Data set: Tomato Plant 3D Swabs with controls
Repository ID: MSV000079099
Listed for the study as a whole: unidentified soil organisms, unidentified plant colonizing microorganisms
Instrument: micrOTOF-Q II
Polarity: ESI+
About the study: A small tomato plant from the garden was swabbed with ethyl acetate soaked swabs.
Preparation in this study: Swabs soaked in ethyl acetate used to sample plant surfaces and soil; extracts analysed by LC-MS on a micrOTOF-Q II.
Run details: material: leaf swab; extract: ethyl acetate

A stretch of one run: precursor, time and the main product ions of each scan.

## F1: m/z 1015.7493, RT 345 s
MZ <- c(227.004, 295.188, 407.331, 408.336, 519.486, 520.491, 521.494, 614.578, 1012.880, 1013.918)
intensity <- c(36, 44, 142, 33, 999, 358, 82, 54, 42, 35)

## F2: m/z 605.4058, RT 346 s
MZ <- c(150.165, 180.121, 207.109, 225.133, 226.131, 264.173, 317.260, 319.265, 320.266, 347.297, 376.337, 432.413, 433.362, 434.367, 491.451, 493.395, 494.399, 545.505, 546.508, 549.484, 602.577, 603.583)
intensity <- c(826, 180, 188, 631, 165, 210, 176, 244, 428, 259, 597, 721, 582, 225, 165, 552, 537, 853, 323, 176, 999, 695)

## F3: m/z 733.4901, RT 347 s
MZ <- c(279.155, 305.249, 337.170, 431.301, 449.319, 450.325, 506.384, 509.359, 561.469, 562.469, 563.486, 603.486, 618.552, 619.537, 621.512, 622.511, 669.583, 673.620, 674.623, 675.627, 730.694, 731.719)
intensity <- c(155, 65, 80, 77, 377, 106, 72, 96, 837, 261, 64, 84, 110, 88, 386, 187, 62, 999, 499, 186, 251, 242)

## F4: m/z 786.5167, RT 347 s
MZ <- c(277.218, 282.211, 300.232, 305.223, 318.245, 323.240, 328.233, 346.244, 433.333, 485.445, 503.389, 545.479, 593.548, 594.570, 615.536, 675.568, 676.582, 705.703, 726.659, 727.687, 728.696, 783.720)
intensity <- c(256, 252, 432, 623, 176, 178, 207, 390, 161, 281, 296, 398, 327, 176, 510, 544, 213, 468, 269, 999, 620, 186)

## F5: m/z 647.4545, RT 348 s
MZ <- c(150.164, 280.226, 311.143, 322.280, 346.349, 361.282, 386.326, 405.279, 406.284, 423.298, 474.434, 495.397, 517.429, 518.438, 519.441, 535.450, 536.450, 537.458, 538.449, 589.583, 607.550, 645.623)
intensity <- c(33, 53, 49, 34, 34, 33, 34, 159, 37, 323, 34, 37, 299, 54, 39, 999, 319, 93, 54, 43, 39, 166)

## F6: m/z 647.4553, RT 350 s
MZ <- c(150.192, 212.213, 287.273, 316.328, 335.332, 391.417, 405.367, 423.388, 424.405, 507.596, 517.541, 518.550, 533.635, 534.538, 535.563, 536.569, 537.562, 586.697, 587.696, 589.720, 606.744, 645.757)
intensity <- c(130, 99, 99, 227, 101, 181, 113, 169, 101, 101, 343, 133, 106, 99, 999, 420, 99, 84, 142, 92, 106, 632)

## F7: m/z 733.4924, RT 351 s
MZ <- c(150.195, 212.216, 279.227, 297.234, 337.243, 348.333, 349.329, 380.368, 404.428, 417.484, 449.407, 450.414, 463.507, 492.543, 561.593, 562.591, 563.600, 621.648, 622.659, 673.764, 674.773, 731.871)
intensity <- c(139, 116, 95, 128, 116, 126, 79, 90, 205, 83, 300, 85, 93, 252, 999, 323, 128, 236, 157, 783, 340, 455)

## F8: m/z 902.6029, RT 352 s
MZ <- c(257.236, 285.240, 296.299, 303.259, 314.315, 331.270, 342.325, 349.286, 370.339, 388.346, 406.366, 670.726, 671.736, 730.780, 782.895, 783.905, 840.941, 842.948, 843.951, 845.909, 900.004, 900.989)
intensity <- c(268, 411, 392, 611, 607, 358, 295, 958, 284, 498, 563, 567, 290, 290, 480, 264, 419, 999, 568, 507, 255, 453)

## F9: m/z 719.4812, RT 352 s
MZ <- c(193.174, 221.181, 239.191, 247.173, 249.189, 265.192, 267.207, 268.207, 279.279, 285.221, 335.353, 437.406, 495.449, 547.574, 549.587, 607.613, 608.633, 609.636, 661.764, 662.760, 716.826, 717.821)
intensity <- c(194, 485, 201, 338, 266, 310, 578, 224, 206, 436, 263, 204, 222, 188, 294, 999, 413, 403, 890, 557, 245, 648)

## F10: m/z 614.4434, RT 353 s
MZ <- c(150.196, 303.316, 317.313, 333.315, 359.333, 390.361, 499.463, 502.536, 503.552, 573.684, 597.671, 610.728, 611.718, 612.719)
intensity <- c(876, 158, 409, 765, 204, 368, 245, 999, 269, 152, 146, 146, 169, 275)

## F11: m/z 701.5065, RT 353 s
MZ <- c(150.198, 212.210, 246.261, 320.292, 345.349, 361.398, 401.400, 417.407, 418.411, 419.434, 431.449, 438.478, 459.530, 460.519, 589.643, 616.643, 633.709, 640.747, 669.764, 670.259, 670.776, 699.795)
intensity <- c(404, 515, 267, 441, 279, 472, 335, 770, 397, 404, 261, 261, 410, 416, 596, 323, 285, 528, 937, 484, 385, 999)

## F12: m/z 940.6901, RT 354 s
MZ <- c(150.194, 254.265, 282.272, 284.289, 300.298, 302.308, 328.300, 374.328, 392.348, 432.360, 526.504, 544.530, 545.531, 656.705, 657.720, 716.753, 768.879, 769.876, 828.929, 829.927, 881.046, 882.054)
intensity <- c(245, 131, 164, 173, 238, 184, 133, 250, 154, 122, 211, 293, 182, 999, 219, 168, 807, 347, 341, 170, 662, 460)

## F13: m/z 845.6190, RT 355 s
MZ <- c(207.084, 235.074, 251.068, 261.052, 279.058, 280.060, 297.069, 449.169, 450.169, 561.281, 562.277, 621.291, 673.394, 674.393, 675.403, 733.402, 734.409, 785.503, 786.508, 787.509, 842.559, 843.542)
intensity <- c(141, 135, 152, 279, 999, 193, 416, 292, 107, 491, 230, 135, 762, 346, 103, 364, 255, 923, 432, 153, 249, 191)

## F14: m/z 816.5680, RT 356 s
MZ <- c(259.074, 277.084, 287.066, 305.075, 323.079, 362.124, 379.131, 532.230, 587.290, 644.343, 645.345, 647.307, 699.404, 700.403, 704.357, 754.455, 756.457, 757.466, 759.422, 760.420, 813.474, 814.464)
intensity <- c(409, 292, 339, 525, 872, 348, 214, 253, 357, 788, 342, 247, 215, 204, 252, 232, 999, 501, 997, 269, 216, 501)

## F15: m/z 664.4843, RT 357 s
MZ <- c(150.114, 232.113, 260.101, 278.113, 288.090, 316.160, 320.117, 324.112, 334.167, 337.120, 380.170, 436.222, 438.207, 440.179, 492.290, 493.281, 506.302, 550.313, 552.292, 553.299, 661.396, 662.425)
intensity <- c(158, 228, 122, 489, 168, 139, 118, 175, 170, 115, 264, 148, 158, 120, 124, 153, 146, 206, 601, 426, 395, 999)

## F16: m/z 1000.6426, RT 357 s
MZ <- c(212.102, 324.161, 334.146, 340.154, 352.154, 358.164, 362.136, 370.163, 380.150, 398.152, 404.161, 416.164, 426.150, 444.156, 768.387, 769.393, 880.501, 881.503, 940.514, 941.529, 942.533, 943.521)
intensity <- c(219, 206, 303, 443, 646, 416, 347, 269, 339, 397, 347, 297, 293, 430, 305, 207, 328, 248, 999, 625, 476, 195)

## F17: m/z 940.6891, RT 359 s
MZ <- c(150.113, 212.098, 282.118, 302.141, 374.121, 392.126, 432.126, 501.257, 526.224, 544.234, 638.340, 656.345, 657.346, 685.373, 733.416, 768.455, 769.462, 772.405, 828.474, 829.484, 880.569, 881.555)
intensity <- c(538, 204, 246, 386, 526, 194, 298, 211, 362, 554, 218, 999, 223, 341, 223, 803, 322, 206, 530, 296, 749, 315)

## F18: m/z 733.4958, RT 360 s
MZ <- c(207.082, 251.068, 261.052, 279.061, 280.062, 297.068, 353.124, 449.170, 505.227, 506.219, 561.282, 562.282, 617.337, 618.339, 621.299, 622.303, 623.313, 673.395, 674.399, 675.408, 730.449, 731.454)
intensity <- c(131, 89, 176, 637, 86, 229, 88, 187, 77, 78, 497, 207, 113, 135, 262, 122, 73, 999, 357, 106, 317, 239)

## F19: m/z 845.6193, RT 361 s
MZ <- c(150.113, 205.067, 233.061, 251.066, 261.050, 279.060, 280.065, 297.066, 298.071, 417.254, 449.166, 450.177, 509.184, 561.278, 562.286, 621.303, 673.394, 674.398, 733.407, 734.435, 785.511, 786.511)
intensity <- c(69, 95, 248, 127, 249, 999, 164, 643, 85, 172, 190, 79, 72, 345, 105, 93, 436, 164, 238, 133, 446, 260)

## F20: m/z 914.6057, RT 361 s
MZ <- c(296.137, 308.132, 314.142, 326.144, 332.155, 354.138, 360.143, 372.146, 378.156, 400.143, 418.142, 624.358, 682.366, 684.376, 742.379, 744.395, 794.469, 796.491, 854.490, 855.494, 856.508, 857.506)
intensity <- c(328, 277, 616, 482, 418, 302, 526, 409, 332, 273, 277, 350, 291, 423, 330, 411, 403, 276, 812, 547, 999, 340)

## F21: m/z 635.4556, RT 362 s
MZ <- c(353.192, 404.215, 409.141, 467.202, 521.252, 522.263, 523.266, 569.338, 579.323, 632.371, 632.863, 633.389)
intensity <- c(216, 34, 57, 33, 172, 93, 99, 47, 45, 34, 37, 999)

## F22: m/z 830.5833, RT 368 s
MZ <- c(242.262, 260.280, 270.267, 288.286, 295.246, 306.305, 316.297, 334.312, 486.494, 546.543, 598.666, 599.674, 656.696, 658.717, 659.723, 710.842, 711.845, 718.758, 768.875, 770.891, 771.892, 828.921)
intensity <- c(139, 193, 142, 280, 276, 163, 206, 474, 316, 202, 478, 197, 146, 348, 164, 212, 128, 162, 232, 999, 469, 503)

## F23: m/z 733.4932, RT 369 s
MZ <- c(233.183, 237.178, 261.196, 279.216, 294.263, 297.223, 305.306, 391.449, 392.457, 417.473, 449.410, 477.528, 478.525, 561.588, 618.674, 621.626, 673.757, 674.768, 675.773, 698.803, 730.845, 731.842)
intensity <- c(228, 235, 210, 791, 972, 405, 246, 990, 316, 328, 278, 999, 438, 423, 210, 493, 649, 253, 215, 215, 868, 581)

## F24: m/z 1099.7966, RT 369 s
MZ <- c(263.315, 313.319, 314.322, 319.262, 350.359, 378.370, 383.373, 388.363, 407.384, 454.420, 535.555, 553.633, 554.638, 555.655, 569.634, 570.640, 647.731, 649.738, 706.685, 1041.102, 1042.149, 1043.159)
intensity <- c(174, 999, 162, 78, 67, 122, 73, 69, 92, 70, 107, 962, 545, 109, 153, 75, 204, 83, 70, 69, 127, 75)

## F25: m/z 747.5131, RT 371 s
MZ <- c(187.157, 205.175, 233.183, 251.201, 252.203, 269.218, 403.381, 460.463, 463.429, 515.551, 572.632, 575.598, 576.607, 627.726, 635.646, 636.652, 684.810, 685.810, 687.774, 688.783, 744.854, 745.859)
intensity <- c(137, 189, 186, 799, 138, 625, 242, 150, 226, 303, 234, 494, 165, 158, 292, 134, 237, 139, 999, 485, 614, 428)

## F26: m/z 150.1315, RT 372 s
MZ <- c(120.132, 134.155, 135.163, 136.166)
intensity <- c(51, 197, 999, 102)

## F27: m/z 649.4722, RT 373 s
MZ <- c(211.151, 213.168, 363.333, 423.379, 474.496, 475.504, 476.509, 477.515, 535.550, 536.554, 537.563, 587.680, 588.676, 589.691, 647.724)
intensity <- c(55, 41, 36, 103, 41, 75, 37, 36, 293, 111, 80, 72, 64, 64, 999)

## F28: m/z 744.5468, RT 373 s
MZ <- c(187.156, 233.184, 251.201, 269.218, 308.281, 403.380, 460.460, 463.427, 515.553, 572.634, 573.640, 575.599, 627.721, 630.665, 632.683, 633.685, 635.645, 684.810, 685.811, 687.773, 688.782, 742.836)
intensity <- c(162, 251, 713, 641, 277, 234, 484, 172, 328, 559, 198, 427, 185, 140, 315, 205, 280, 603, 260, 999, 230, 398)

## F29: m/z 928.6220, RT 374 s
MZ <- c(280.290, 298.307, 308.297, 326.314, 327.315, 344.334, 345.329, 354.321, 372.342, 390.358, 408.379, 524.520, 584.564, 636.698, 696.740, 756.791, 757.799, 808.917, 809.924, 868.964, 869.983, 870.987)
intensity <- c(290, 295, 555, 965, 313, 468, 182, 374, 638, 536, 172, 319, 285, 242, 335, 270, 178, 336, 173, 999, 883, 397)

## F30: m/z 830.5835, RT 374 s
MZ <- c(150.194, 249.215, 260.281, 277.225, 288.286, 289.283, 295.245, 306.299, 334.307, 477.524, 478.530, 598.662, 599.666, 656.683, 658.701, 718.759, 768.867, 769.869, 770.884, 771.891, 773.840, 828.916)
intensity <- c(194, 195, 242, 738, 304, 195, 848, 216, 549, 243, 309, 270, 197, 198, 497, 278, 488, 315, 999, 309, 210, 737)

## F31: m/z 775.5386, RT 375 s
MZ <- c(150.192, 335.357, 392.465, 421.332, 439.344, 465.439, 533.499, 534.515, 551.518, 552.520, 589.585, 607.588, 645.668, 646.678, 663.691, 664.695, 665.696, 701.765, 719.784, 771.887, 772.897, 773.886)
intensity <- c(396, 76, 63, 73, 103, 64, 233, 63, 292, 168, 111, 68, 299, 163, 999, 443, 134, 88, 69, 65, 86, 100)

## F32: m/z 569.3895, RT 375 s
MZ <- c(150.195, 303.255, 313.309, 314.318, 315.317, 327.335, 328.350, 329.324, 460.495, 567.672)
intensity <- c(136, 101, 999, 116, 97, 728, 186, 236, 101, 441)

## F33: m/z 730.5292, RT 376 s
MZ <- c(293.292, 661.740, 662.750, 727.819, 728.318, 728.819)
intensity <- c(33, 86, 51, 726, 999, 488)

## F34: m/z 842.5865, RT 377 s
MZ <- c(254.261, 272.280, 282.267, 300.287, 318.304, 328.293, 346.312, 347.313, 364.329, 498.488, 499.490, 558.533, 610.661, 611.664, 670.706, 671.713, 722.833, 723.837, 730.755, 782.880, 783.889, 784.892)
intensity <- c(255, 218, 309, 547, 334, 264, 964, 235, 216, 542, 142, 271, 511, 162, 605, 238, 265, 142, 287, 999, 497, 147)

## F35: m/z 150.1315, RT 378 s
MZ <- c(120.130, 134.153, 135.162, 136.165)
intensity <- c(53, 241, 999, 112)

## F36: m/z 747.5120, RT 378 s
MZ <- c(205.173, 233.180, 251.199, 252.201, 269.215, 460.455, 463.424, 515.544, 572.629, 573.633, 575.594, 576.603, 632.678, 633.679, 635.640, 636.659, 684.799, 685.804, 687.765, 688.776, 744.848, 745.849)
intensity <- c(196, 146, 999, 160, 173, 79, 121, 68, 122, 64, 173, 63, 93, 77, 121, 87, 147, 83, 390, 159, 613, 360)

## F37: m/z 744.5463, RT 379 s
MZ <- c(205.173, 233.183, 251.198, 269.213, 308.278, 319.325, 403.385, 460.457, 463.422, 515.544, 572.626, 573.626, 575.594, 632.672, 633.678, 635.638, 682.779, 684.803, 685.805, 687.767, 688.780, 742.832)
intensity <- c(225, 121, 999, 224, 94, 83, 79, 119, 132, 86, 181, 100, 234, 236, 148, 133, 80, 283, 114, 338, 86, 181)

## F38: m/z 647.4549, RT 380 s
MZ <- c(150.188, 211.187, 213.171, 225.183, 233.171, 286.257, 287.264, 304.274, 305.300, 333.319, 335.312, 389.431, 423.373, 475.496, 535.545, 536.548, 537.555, 561.621, 587.667, 588.666, 589.683, 645.733)
intensity <- c(208, 129, 97, 57, 128, 111, 68, 72, 63, 79, 56, 54, 140, 101, 374, 83, 72, 72, 198, 129, 90, 999)

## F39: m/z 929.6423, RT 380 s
MZ <- c(308.290, 321.316, 326.314, 331.305, 332.294, 349.316, 354.324, 372.332, 390.363, 451.439, 524.511, 563.605, 601.680, 661.745, 662.739, 697.758, 756.771, 868.953, 869.989, 870.991, 872.003, 928.033)
intensity <- c(298, 524, 520, 286, 219, 307, 301, 622, 352, 268, 245, 307, 219, 545, 226, 242, 238, 200, 999, 543, 263, 238)

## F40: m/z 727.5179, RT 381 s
MZ <- c(601.691, 658.771, 659.778, 661.739, 662.746, 685.715, 725.477, 725.814)
intensity <- c(50, 188, 60, 999, 249, 37, 35, 56)

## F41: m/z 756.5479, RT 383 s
MZ <- c(246.202, 256.186, 274.202, 292.215, 302.202, 320.215, 321.219, 360.213, 472.362, 473.364, 501.419, 532.394, 535.435, 584.510, 585.514, 644.543, 645.547, 647.578, 696.660, 697.659, 698.663, 753.621)
intensity <- c(97, 333, 250, 115, 202, 915, 200, 265, 770, 179, 114, 146, 102, 949, 303, 555, 204, 305, 999, 412, 128, 95)

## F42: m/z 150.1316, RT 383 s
MZ <- c(120.104, 134.124, 135.132, 136.135)
intensity <- c(68, 240, 999, 133)

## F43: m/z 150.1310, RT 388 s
MZ <- c(120.079, 134.097, 135.105, 136.107, 150.129)
intensity <- c(23, 145, 585, 59, 999)

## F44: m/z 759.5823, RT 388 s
MZ <- c(150.129, 274.145, 320.149, 423.200, 472.265, 473.266, 532.291, 535.322, 536.324, 584.392, 585.397, 644.415, 645.414, 647.448, 648.448, 649.441, 696.516, 697.517, 756.532, 757.032, 757.542, 759.573)
intensity <- c(66, 27, 32, 45, 58, 24, 24, 143, 57, 46, 25, 65, 30, 270, 142, 29, 53, 35, 257, 64, 252, 999)

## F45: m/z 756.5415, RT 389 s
MZ <- c(150.130, 274.148, 292.153, 320.151, 321.149, 360.140, 423.197, 472.262, 517.313, 532.288, 535.320, 536.324, 584.389, 585.397, 644.411, 645.417, 647.446, 648.446, 696.514, 697.520, 753.470, 756.532)
intensity <- c(97, 35, 35, 91, 41, 47, 80, 134, 45, 35, 247, 36, 127, 47, 162, 64, 472, 136, 174, 76, 37, 999)

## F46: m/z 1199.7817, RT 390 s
MZ <- c(219.179, 619.290, 670.507, 671.509, 675.343, 676.356, 681.434, 682.441, 703.395, 897.585, 898.568, 899.586, 900.592, 921.581, 922.588, 923.564, 955.551, 974.103, 1020.745, 1195.725, 1197.745, 1199.765)
intensity <- c(53, 9, 19, 11, 10, 17, 8, 13, 14, 9, 10, 35, 22, 87, 54, 12, 14, 9, 11, 8, 65, 999)

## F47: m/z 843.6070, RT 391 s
MZ <- c(150.129, 279.090, 282.145, 300.158, 310.141, 318.173, 328.153, 346.162, 364.167, 406.147, 429.266, 517.281, 558.315, 601.414, 602.416, 670.429, 731.470, 782.552, 783.571, 784.581, 841.575, 843.598)
intensity <- c(90, 107, 167, 223, 114, 130, 102, 376, 90, 132, 85, 115, 86, 118, 99, 125, 137, 184, 298, 227, 160, 999)

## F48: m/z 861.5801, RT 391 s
MZ <- c(212.121, 247.094, 259.097, 287.090, 293.110, 305.104, 311.116, 333.097, 351.109, 577.294, 689.415, 690.428, 691.435, 745.484, 746.480, 749.449, 801.548, 802.548, 803.559, 858.606, 859.617, 861.570)
intensity <- c(298, 160, 132, 137, 151, 190, 160, 226, 302, 162, 261, 145, 188, 128, 117, 132, 474, 300, 279, 237, 152, 999)

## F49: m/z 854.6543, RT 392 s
MZ <- c(150.123, 212.116, 293.169, 406.152, 448.190, 500.258, 501.274, 518.273, 519.278, 612.390, 630.397, 631.396, 643.455, 644.466, 742.513, 743.524, 744.531, 851.586, 852.079, 852.637, 853.102, 854.646)
intensity <- c(56, 93, 70, 77, 58, 73, 51, 221, 64, 69, 208, 213, 65, 62, 388, 179, 78, 85, 72, 51, 64, 999)

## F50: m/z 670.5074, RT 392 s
MZ <- c(316.118, 334.127, 428.241, 446.250, 447.254, 558.374, 559.377, 560.380, 670.501)
intensity <- c(13, 53, 16, 164, 40, 353, 126, 22, 999)

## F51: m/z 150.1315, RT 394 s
MZ <- c(120.101, 134.120, 135.129, 136.131)
intensity <- c(50, 190, 999, 110)

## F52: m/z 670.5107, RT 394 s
MZ <- c(316.170, 334.183, 335.189, 428.315, 429.315, 446.331, 447.335, 558.473, 559.477, 560.477, 601.468)
intensity <- c(72, 140, 34, 58, 39, 542, 158, 999, 385, 57, 30)

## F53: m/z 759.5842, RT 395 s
MZ <- c(320.206, 405.265, 423.269, 424.274, 472.346, 515.468, 517.405, 535.416, 536.420, 537.420, 575.531, 645.556, 647.562, 648.562, 649.566, 756.659, 757.159, 757.676)
intensity <- c(59, 56, 221, 42, 38, 34, 76, 423, 216, 36, 33, 49, 999, 383, 92, 810, 702, 454)

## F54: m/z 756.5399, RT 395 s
MZ <- c(150.158, 253.114, 274.187, 320.205, 383.266, 423.274, 432.320, 535.421, 575.523, 576.533, 577.530, 644.529, 645.543, 646.567, 647.558, 648.562, 650.548, 665.774, 687.848, 696.645, 732.195, 754.693)
intensity <- c(111, 203, 62, 136, 81, 52, 53, 87, 373, 78, 74, 61, 62, 84, 999, 180, 47, 46, 50, 82, 47, 59)

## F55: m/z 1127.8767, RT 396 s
MZ <- c(463.382, 464.386, 575.528, 576.530, 577.537)
intensity <- c(164, 37, 999, 345, 64)

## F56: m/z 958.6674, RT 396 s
MZ <- c(285.166, 296.220, 303.175, 313.161, 314.230, 321.188, 331.174, 342.234, 349.189, 388.245, 406.262, 614.473, 726.618, 727.620, 786.650, 789.624, 838.760, 898.795, 899.795, 901.756, 902.768, 956.810)
intensity <- c(372, 285, 704, 317, 326, 318, 325, 281, 999, 328, 570, 398, 633, 272, 348, 229, 385, 844, 393, 499, 286, 479)

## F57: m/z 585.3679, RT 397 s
MZ <- c(150.150, 189.199, 263.225, 275.213, 303.240, 306.180, 313.232, 341.282, 345.215, 362.247, 363.259, 415.343, 418.321, 419.331, 474.392, 475.401, 527.502, 529.512, 530.465, 531.471, 582.566, 583.526)
intensity <- c(119, 128, 89, 196, 87, 89, 195, 70, 85, 374, 142, 106, 474, 206, 999, 215, 81, 94, 368, 189, 113, 108)

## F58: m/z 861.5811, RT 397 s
MZ <- c(247.141, 259.142, 263.142, 265.152, 287.143, 293.166, 293.224, 305.157, 309.151, 311.167, 335.280, 351.168, 391.350, 577.392, 579.423, 689.541, 691.562, 801.698, 802.688, 803.706, 858.754, 859.768)
intensity <- c(369, 484, 344, 328, 315, 703, 652, 446, 420, 879, 404, 900, 433, 426, 312, 831, 471, 999, 636, 636, 423, 312)

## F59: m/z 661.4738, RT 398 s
MZ <- c(150.163, 212.158, 225.121, 249.160, 321.221, 377.259, 403.306, 437.289, 489.404, 504.496, 547.476, 549.427, 550.436, 589.856, 591.547, 601.551, 602.542, 619.513, 658.081, 658.622, 659.084, 659.605)
intensity <- c(186, 130, 182, 234, 143, 186, 203, 260, 229, 147, 177, 394, 212, 186, 138, 316, 173, 164, 376, 398, 238, 999)

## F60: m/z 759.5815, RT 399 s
MZ <- c(403.394, 404.392, 405.338, 423.343, 424.345, 431.398, 432.389, 515.559, 516.550, 517.496, 533.504, 535.507, 536.511, 544.558, 645.664, 646.673, 647.670, 648.673, 649.680, 756.789, 757.291, 757.827)
intensity <- c(95, 34, 62, 140, 55, 87, 103, 141, 87, 69, 35, 434, 164, 47, 162, 50, 999, 398, 95, 165, 170, 674)

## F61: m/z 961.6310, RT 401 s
MZ <- c(257.208, 285.212, 296.268, 303.228, 313.218, 314.285, 321.244, 331.232, 342.287, 349.250, 367.268, 388.306, 406.326, 614.574, 726.737, 727.747, 898.943, 899.947, 901.914, 902.919, 958.988, 960.001)
intensity <- c(167, 282, 181, 470, 126, 124, 174, 206, 144, 590, 186, 168, 135, 130, 207, 133, 325, 249, 175, 144, 567, 999)

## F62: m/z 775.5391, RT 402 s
MZ <- c(150.180, 267.180, 285.198, 335.333, 477.373, 495.404, 533.449, 551.472, 552.472, 589.536, 590.542, 605.615, 607.556, 663.636, 664.638, 665.654, 716.771, 717.776, 718.778, 719.720, 720.721, 773.847)
intensity <- c(82, 388, 154, 112, 146, 101, 101, 382, 114, 132, 95, 241, 238, 999, 482, 256, 82, 290, 86, 103, 116, 151)

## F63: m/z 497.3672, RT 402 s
MZ <- c(314.298, 329.285, 479.127, 495.583)
intensity <- c(310, 380, 380, 999)
